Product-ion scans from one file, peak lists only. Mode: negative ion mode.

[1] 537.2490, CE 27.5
101.0595;100  102.0628;2  107.0126;1  435.1800;2  537.2504;1

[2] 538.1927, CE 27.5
59.0125;20  135.0442;14  136.0760;8  149.0598;14  150.0633;7  220.1098;34  221.1134;28  264.1000;45  265.1036;41  274.1455;10  333.1703;50  334.1739;100  335.1776;7  494.2027;25

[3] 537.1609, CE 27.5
59.0125;10  71.0125;8  93.0333;11  101.0232;5  108.0205;50  109.0285;29  125.0232;8  137.0234;24  151.0028;18  152.0105;65  153.0185;17  169.0136;6  281.0662;12  537.1648;100

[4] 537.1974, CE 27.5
59.0125;44  71.0126;14  73.0281;13  85.0283;9  89.0231;10  101.0234;9  103.0390;14  106.0412;17  113.9949;18  187.1122;20  265.0916;26  289.1444;100  331.1553;16  493.2063;38

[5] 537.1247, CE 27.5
57.0332;7  59.0125;8  65.0020;13  83.0125;13  107.0127;19  124.0154;4  125.0234;40  149.0237;6  151.0027;89  169.0133;23  175.0029;11  190.0265;11  205.0500;8  537.1243;100

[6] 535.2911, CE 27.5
59.0125;44  61.9869;11  71.0125;23  72.9918;51  85.0282;21  89.0231;15  101.0232;15  103.0389;42  265.0927;100  287.1290;41  329.1393;24  389.1598;12  451.2335;11  535.2914;64

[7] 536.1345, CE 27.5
57.9743;25  59.0125;27  74.0234;13  125.0345;18  165.0660;21  194.9988;16  209.0561;13  225.0513;44  243.1386;14  253.0463;100  264.0696;24  271.0571;61  287.1289;19  333.1332;14

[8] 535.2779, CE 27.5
59.0125;100  61.9870;8  71.0125;21  73.0282;9  85.0282;7  89.0232;10  101.0232;16  113.0232;11  161.0444;6  311.9968;12  313.0004;22  372.0122;9  415.2325;12  433.2440;7

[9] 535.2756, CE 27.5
59.0125;100  71.0126;30  89.0231;21  101.0232;18  113.0234;21  121.0284;85  123.0440;40  149.0235;31  176.0107;29  190.0265;40  191.0342;40  205.0500;36  353.0876;24  415.2346;17

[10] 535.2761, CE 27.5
59.0125;100  61.9869;1  71.0125;7  73.0281;2  85.0282;3  89.0232;3  101.0231;4  113.0234;4  161.0446;2  271.1916;2  367.1042;2  415.2334;6  433.2434;6  475.2498;3

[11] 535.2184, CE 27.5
57.0332;5  59.0125;21  61.9870;5  71.0125;9  85.0282;20  93.0334;6  101.0596;6  103.0389;31  225.1280;6  243.1383;5  287.1288;43  301.1443;22  329.1396;9  535.2167;100

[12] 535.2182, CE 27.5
59.0125;16  61.9871;10  71.0125;8  85.0282;24  103.0389;34  107.0490;11  121.0285;24  149.0234;33  163.0392;8  265.0928;15  287.1287;29  329.1396;21  397.1135;25  535.2181;100

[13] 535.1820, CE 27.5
59.0125;100  71.0126;34  73.0282;24  85.0283;17  89.0232;15  101.0232;20  113.0233;14  229.0867;30  253.0464;37  265.0929;31  271.0572;21  287.1296;16  289.1449;28  491.1916;32

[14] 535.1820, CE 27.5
59.0125;100  71.0126;34  73.0282;24  85.0283;17  89.0232;15  101.0232;20  113.0233;14  229.0867;30  253.0464;37  265.0929;31  271.0572;21  287.1296;16  289.1449;28  491.1916;32

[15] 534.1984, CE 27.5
59.0125;100  61.9871;12  71.0125;38  73.0282;25  83.0124;9  85.0283;13  89.0231;12  101.0232;25  113.0234;14  137.0232;7  212.0712;11  270.1131;15  489.1762;9  516.1879;33

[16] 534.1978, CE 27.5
61.9870;100  69.4164;1

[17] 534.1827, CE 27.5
59.0125;100  61.9870;48  71.0125;51  73.0281;22  74.0234;12  85.0281;16  89.0231;21  101.0232;34  113.0232;20  128.0344;30  143.0450;32  161.0444;14  272.0886;16  306.0764;98

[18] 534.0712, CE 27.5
59.0125;21  71.0126;5  73.0282;2  85.0279;3  101.0233;5  284.0021;20  311.9972;87  313.0036;18  327.0205;66  328.0274;21  371.0105;46  372.0150;6  474.3082;5  534.0710;100

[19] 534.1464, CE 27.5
59.0125;17  61.9870;100  71.0126;4  85.0282;3  89.0233;3  101.0232;3  103.0390;5  119.0488;4  164.0466;3  190.0269;3  223.0603;4  265.0934;13  471.1500;22  472.1552;2

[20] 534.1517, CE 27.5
59.0125;9  61.9870;100  146.0813;2  171.1021;1  277.1236;1  287.0826;2  288.0868;1

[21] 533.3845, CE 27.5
59.0125;100  60.0158;2  61.9869;1  87.0440;1  171.1017;1  497.2450;1

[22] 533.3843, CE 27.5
59.0125;100  473.3661;1

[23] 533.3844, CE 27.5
52.9631;2  59.0125;100  61.9869;4  78.9581;2  85.0647;13  97.0644;2  101.0598;2  121.0286;2  357.2784;4  365.2695;2  375.2913;4  387.2891;3  473.3643;28  474.3690;3

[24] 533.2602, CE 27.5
57.0332;5  59.0125;41  71.0125;18  73.0282;11  85.0282;16  101.0233;7  103.0389;25  113.0231;5  123.0444;4  175.0393;9  267.1603;7  285.1707;16  327.1808;7  533.2595;100

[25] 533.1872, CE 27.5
59.0125;26  71.0125;17  85.0282;8  89.0232;12  101.0232;12  149.0234;35  164.0469;38  165.0761;8  175.0027;39  190.0263;100  205.0499;100  223.0606;58  265.0712;19  533.1886;87

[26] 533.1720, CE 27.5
85.0282;7  87.0075;2  93.0333;2  127.0388;2  191.0553;100  192.0589;3

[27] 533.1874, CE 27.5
59.0125;32  61.9869;7  71.0125;15  85.0283;6  89.0231;8  101.0233;10  149.0236;24  164.0469;20  175.0029;21  190.0263;65  205.0500;64  223.0606;40  265.0713;15  533.1873;100

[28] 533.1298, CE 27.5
59.0125;93  72.9917;11  111.0077;63  173.0084;14  182.0727;12  197.0965;71  205.0347;25  213.1277;11  255.0297;15  257.1177;19  284.0326;16  285.0398;23  301.1079;100  345.0977;16

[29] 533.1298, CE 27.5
59.0125;100  71.0126;13  72.9918;11  111.0076;59  143.0340;12  160.0393;15  173.0083;19  197.0964;60  205.0345;28  213.1282;13  241.0870;16  257.1179;42  301.1078;91  345.0976;30

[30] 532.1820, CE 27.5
52.9304;1  59.0125;10  61.9870;100  71.0126;1  101.0237;1  113.0227;1  121.0280;1  447.1342;2  472.2003;1  532.1880;1

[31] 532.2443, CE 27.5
59.0125;3  72.9919;2  75.0074;100

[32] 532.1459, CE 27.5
59.0125;65  93.0333;43  108.0205;37  119.0491;78  137.0234;66  146.0237;100  149.0234;31  152.0105;47  163.0391;77  164.0454;38  190.0263;41  205.0499;39  223.0605;50  265.0712;71

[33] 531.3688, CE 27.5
59.0125;100

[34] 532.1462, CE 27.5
59.0125;17  71.0125;5  93.0333;21  108.0205;18  111.0076;6  137.0233;5  146.0238;64  164.0344;100  175.0028;6  190.0264;13  205.0503;10  301.1079;8  353.0871;6  367.1028;10

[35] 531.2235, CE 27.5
59.0125;100  71.0125;1  471.2028;2

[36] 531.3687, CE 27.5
59.0125;100  61.9871;2  73.0282;2  399.2914;2  411.2902;19  411.3426;1  412.2965;3  413.3057;24  414.3094;3  457.2980;2

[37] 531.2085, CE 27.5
59.0125;71  71.0125;39  85.0282;28  87.0074;28  89.0232;16  93.0334;15  101.0232;20  103.0389;47  113.0233;14  146.0238;38  164.0345;51  265.0924;76  443.1913;35  531.2061;100

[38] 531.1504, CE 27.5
59.0125;26  71.0125;11  93.0333;11  119.0491;100  163.0391;47  176.0106;19  177.0548;16  190.0263;21  191.0342;24  205.0499;20  353.0874;28  367.1031;19  393.1551;10  531.1485;24

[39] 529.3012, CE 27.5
59.0125;100  71.0125;17  73.0282;15  89.0231;10  101.0233;15  113.0232;12  121.1010;16  171.1018;56  181.1226;7  209.1178;34  253.0926;38  275.2015;54  293.2121;90  307.1913;26

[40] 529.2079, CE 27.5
59.0125;100  61.9870;1  121.0284;81  122.0318;2  175.0398;1  263.0916;1

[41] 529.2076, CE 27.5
59.0125;61  69.0333;17  71.0126;10  83.0491;5  85.0282;10  95.0490;9  97.0283;10  111.0439;6  121.0282;7  209.1177;16  399.2189;8  485.2202;5  487.1975;20  529.2075;100

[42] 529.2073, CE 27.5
59.0125;55  67.0176;34  68.9968;8  87.0439;100  111.0076;3  183.1382;7  209.1175;3  347.1859;2  367.1540;3  411.1453;2  415.2123;4  459.2493;2  469.1836;3  485.2542;12

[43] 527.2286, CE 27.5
59.0125;100  73.0282;21  75.0074;7  83.0490;3  121.0650;4  149.0959;5  217.1234;3  267.1758;3  365.2136;3  391.1921;8  433.2018;7  453.1919;7  471.2024;14  527.2283;47

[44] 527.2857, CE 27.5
59.0125;9  67.0176;2  71.0125;4  73.0281;7  85.0282;10  89.0232;3  101.0231;4  111.0804;8  195.1383;5  253.0926;18  291.1964;100  292.2001;7  483.2017;5  527.2810;3

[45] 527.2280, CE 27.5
59.0124;5  71.0125;3  71.0488;4  73.0282;100  95.0125;1  95.0488;2  97.0648;2  209.1175;2  253.0925;5  291.1964;26  295.1304;2  471.2024;2  483.2383;3  527.2221;14

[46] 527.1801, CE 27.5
59.0125;44  71.0125;13  78.9846;6  79.9559;9  80.9639;59  85.0282;6  94.9797;16  101.0231;6  122.9747;6  148.9903;5  152.9852;6  164.9854;12  225.0070;21  527.1791;100

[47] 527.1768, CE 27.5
59.0125;4  81.0332;4  83.0125;6  95.0489;4  123.0442;4  137.0597;3  179.0340;4  180.0418;9  208.0366;3  237.1127;7  279.1234;25  321.1340;100  322.1376;7  351.1446;25

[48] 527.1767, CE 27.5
59.0125;4  81.0334;3  83.0125;6  123.0441;4  166.0264;3  179.0338;4  180.0421;8  208.0370;3  237.1129;5  279.1235;25  291.1246;4  321.1341;100  322.1377;7  351.1447;23

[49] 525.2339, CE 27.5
59.0125;32  61.9870;8  71.0125;16  73.0281;9  101.0231;10  149.0235;10  164.0468;9  196.0369;9  233.1175;7  303.1598;32  321.1703;11  465.2108;7  483.2238;19  525.2334;100

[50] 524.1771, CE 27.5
59.0126;81  71.0126;43  73.0282;13  85.0283;24  89.0231;17  101.0230;27  152.0704;19  201.0185;11  205.1224;16  361.2940;14  367.1753;11  435.1637;24  462.1772;37  480.1883;100

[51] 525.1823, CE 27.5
59.0125;8  71.0125;11  85.0282;10  89.0232;5  95.0490;6  101.0232;8  103.0389;19  113.0230;5  115.0389;9  139.0392;7  157.0494;3  265.0927;19  277.0927;5  525.1821;100

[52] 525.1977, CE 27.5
59.0125;63  71.0125;17  73.0282;13  101.0232;10  108.0205;71  109.0284;44  149.0234;10  152.0105;78  153.0184;25  196.0370;11  303.1601;26  321.1700;14  483.2229;20  525.2016;100

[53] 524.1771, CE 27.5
59.0126;81  71.0126;43  73.0282;13  85.0283;24  89.0231;17  101.0230;27  152.0704;19  201.0185;11  205.1224;16  361.2940;14  367.1753;11  435.1637;24  462.1772;37  480.1883;100

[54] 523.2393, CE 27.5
59.0125;84  71.0125;67  72.9916;9  73.0282;29  85.0282;31  89.0232;36  99.0075;16  101.0232;46  113.0233;30  119.0490;9  125.0231;8  161.0440;16  331.1754;13  463.2162;100

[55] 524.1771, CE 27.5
57.0332;9  59.0125;48  61.9870;8  71.0124;24  85.0282;9  89.0234;9  101.0233;17  205.1221;12  269.0437;17  367.1755;12  435.1660;11  438.1765;10  480.1866;100  481.1891;11

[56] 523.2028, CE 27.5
57.0331;2  59.0125;11  71.0125;6  73.0281;3  85.0283;4  87.0075;14  101.0232;4  111.0076;100  113.0233;3  173.0082;17  252.0787;4  283.0974;5  433.1721;3  523.2043;24

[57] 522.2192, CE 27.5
59.0125;63  61.9870;100  71.0125;10  73.0281;3  83.0125;1  85.0282;5  89.0232;3  101.0232;8  113.0232;3  161.0446;2  360.2814;1  373.2227;5  415.2329;6  505.2082;2

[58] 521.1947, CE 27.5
56.9308;30  59.0124;100  61.9869;54  66.0464;28  78.9578;53  96.9585;36  121.0284;50  138.9562;28  152.0102;39  152.9948;100  153.9980;49  154.9994;50  443.3889;28

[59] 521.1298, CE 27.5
108.0205;72  109.0284;38  149.0234;7  152.0105;77  153.0184;30  164.0469;5  175.0028;11  176.0107;13  190.0264;26  191.0341;21  205.0499;18  315.0720;22  353.0875;6  521.1296;100

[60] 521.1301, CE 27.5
59.0125;27  71.0125;17  85.0282;10  93.0333;13  101.0233;10  108.0205;52  109.0284;23  134.0363;13  137.0235;18  149.0235;11  152.0105;64  153.0186;13  223.0606;23  521.1307;100

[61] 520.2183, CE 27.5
59.0125;5  121.0281;4  177.1275;5  227.1438;9  245.1541;12  271.1338;37  289.1443;100  290.1476;7  298.1449;26  313.1445;7  316.1555;12  340.1549;11  493.2077;5  502.2072;6

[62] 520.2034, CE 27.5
59.0125;30  61.9870;100  71.0126;9  73.0282;8  83.0128;3  85.0283;2  89.0232;3  101.0233;10  108.0204;4  113.0233;5  119.0489;2  149.0452;2  152.0109;4  161.0448;3

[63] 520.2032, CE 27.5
59.0125;43  61.9870;100  71.0125;17  73.0281;16  83.0126;5  85.0281;4  89.0230;5  101.0232;18  111.0076;4  113.0232;7  119.0342;2  137.0235;2  149.0446;3  161.0449;5

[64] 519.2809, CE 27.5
59.0125;100  71.0124;4  73.0282;1  85.0284;2  89.0232;1  101.0231;2  113.0233;4  161.0449;2  399.2383;15  400.2426;1  417.2494;4  459.2596;3

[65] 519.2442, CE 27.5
59.0125;100  71.0125;35  73.0282;17  85.0282;25  87.0074;18  89.0233;17  101.0231;29  113.0234;19  125.0234;16  191.0551;15  195.1381;16  241.1440;79  265.1444;20  313.1445;12

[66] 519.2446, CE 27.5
59.0125;100  71.0125;29  73.0282;16  85.0282;28  89.0231;27  95.0126;10  101.0232;24  111.0076;43  113.0231;23  137.0230;12  173.0081;14  241.1442;40  265.1441;11  415.2348;9

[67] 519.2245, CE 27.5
61.9870;100

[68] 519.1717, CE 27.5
59.0125;10  71.0125;7  101.0232;5  149.0235;18  151.0601;5  164.0470;19  175.0027;19  190.0264;50  205.0499;69  206.0560;6  223.0606;55  265.0715;29  325.0921;7  519.1718;100

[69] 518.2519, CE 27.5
78.9577;47  96.9683;6  150.9793;2  152.9948;100  171.0055;4  431.2197;21  432.2222;2  518.2509;3

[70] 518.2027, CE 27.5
59.0125;9  60.0158;2  61.0168;2  61.9870;100

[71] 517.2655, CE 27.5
59.0125;100  71.0125;4  73.0283;3  83.0125;2  89.0230;2  101.0232;4  113.0233;3  119.0491;7  136.0157;3  161.0446;2  165.0184;2  235.0609;4  355.1186;17  356.1220;2

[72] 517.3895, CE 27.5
59.0125;100

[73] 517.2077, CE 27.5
59.0125;97  71.0126;13  73.0282;13  89.0233;4  101.0233;9  113.0232;4  145.0286;8  174.0313;33  206.0212;18  295.1339;31  297.1494;66  298.1527;5  475.1976;9  517.2076;100

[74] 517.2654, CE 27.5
59.0125;100  61.9870;4  71.0125;10  73.0281;7  83.0127;2  85.0281;3  89.0230;4  101.0233;9  113.0233;7  119.0344;2  161.0444;4  297.1490;4  397.2236;2  475.1942;3

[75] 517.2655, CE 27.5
59.0125;100  60.0159;2  71.0126;8  73.0283;5  83.0127;2  85.0284;2  89.0230;4  101.0232;9  113.0234;9  119.0343;1  161.0449;3  397.2233;8  415.2357;2  457.2445;2

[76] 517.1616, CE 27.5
92.0493;26  146.0236;14  148.0394;56  242.0453;38  255.0172;22  256.0249;17  269.0322;9  270.0406;77  271.0478;18  285.0640;29  286.0713;18  353.0898;10  368.1135;100  517.1619;53

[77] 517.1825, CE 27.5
59.0125;31  71.0125;11  73.0281;13  106.0650;9  108.0807;16  148.0394;42  160.0394;26  161.0473;30  193.0371;13  269.1294;70  295.1086;73  313.1193;58  355.1300;10  517.1823;100

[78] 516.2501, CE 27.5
59.0125;39  120.0444;55  121.0479;2  160.0759;4  174.0921;3  203.0822;1  281.1293;70  282.1326;6  295.1451;12  296.1481;1  317.1667;1  456.2289;100  457.2321;12

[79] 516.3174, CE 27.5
61.9870;100

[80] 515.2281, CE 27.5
59.0125;100  455.2085;2

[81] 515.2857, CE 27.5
59.0125;52  61.9870;11  71.0126;4  101.0595;6  171.1017;5  195.1381;5  198.0921;14  223.1335;4  275.2011;8  293.2121;100  294.2146;8  316.1551;8  393.1457;4  457.1113;4

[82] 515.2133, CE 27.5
57.0332;7  59.0125;87  71.0125;20  85.0282;24  89.0231;18  101.0232;17  103.0388;48  113.0231;8  119.0339;8  223.1333;13  265.0927;83  267.1232;8  429.1737;6  515.2125;100

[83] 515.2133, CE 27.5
57.0332;5  59.0125;50  71.0125;15  85.0282;20  89.0232;17  101.0232;12  103.0389;44  113.0235;6  119.0339;7  223.1335;11  265.0927;81  267.1239;8  455.1978;6  515.2133;100

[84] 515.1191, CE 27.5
59.0125;3  93.0333;2  111.0074;3  119.0491;13  143.0489;2  163.0390;4  190.0264;2  205.0504;2  237.0916;9  239.1069;2  283.0974;12  309.1192;3  327.0872;100  328.0908;6

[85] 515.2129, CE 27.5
59.0125;48  71.0125;15  85.0282;19  89.0230;13  101.0231;14  103.0388;41  113.0230;6  119.0333;6  223.1331;11  265.0927;75  267.1235;10  429.1777;8  455.1917;6  515.2130;100

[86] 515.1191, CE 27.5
59.0124;12  61.9870;33  72.9918;11  93.0334;17  111.0076;46  119.0491;28  143.0493;18  163.0392;16  173.0083;14  205.0345;18  237.0918;9  265.0869;23  283.0975;9  327.0871;100

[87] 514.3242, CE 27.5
59.0125;1  61.9870;100  93.0333;2  111.0076;1  119.0490;4  143.0496;2  163.0392;2  265.0865;2  327.0869;10

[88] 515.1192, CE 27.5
59.0125;5  61.9870;100  93.0333;9  111.0076;5  119.0491;19  143.0491;8  163.0392;8  237.0918;5  239.1073;4  265.0867;9  283.0976;5  309.0769;4  327.0871;62  328.0909;4

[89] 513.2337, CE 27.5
59.0125;14  103.0389;5  135.0440;20  150.0676;35  151.0755;4  193.0500;7  194.0575;16  223.0607;16  226.0477;36  265.0928;4  282.1107;11  351.1810;100  352.1846;7  513.2329;21

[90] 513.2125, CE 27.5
59.0125;100  61.9871;12  70.0001;7  71.0125;5  85.0282;5  101.0232;5  113.0231;6  165.1278;12  209.1178;5  291.1964;76  292.1996;5  351.0861;7  383.2220;5  513.2124;19

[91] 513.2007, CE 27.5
59.0125;15  61.9870;11  71.0125;8  79.9561;6  80.9639;49  85.0283;4  94.9795;12  101.0233;5  122.9747;4  148.9904;5  152.9855;5  164.9854;10  225.0069;17  513.2004;100

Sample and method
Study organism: Citrus trifoliata
MS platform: Q Exactive
Project: Reference metabolome of Citrus trifoliata, several tissues, redundant spectra removed
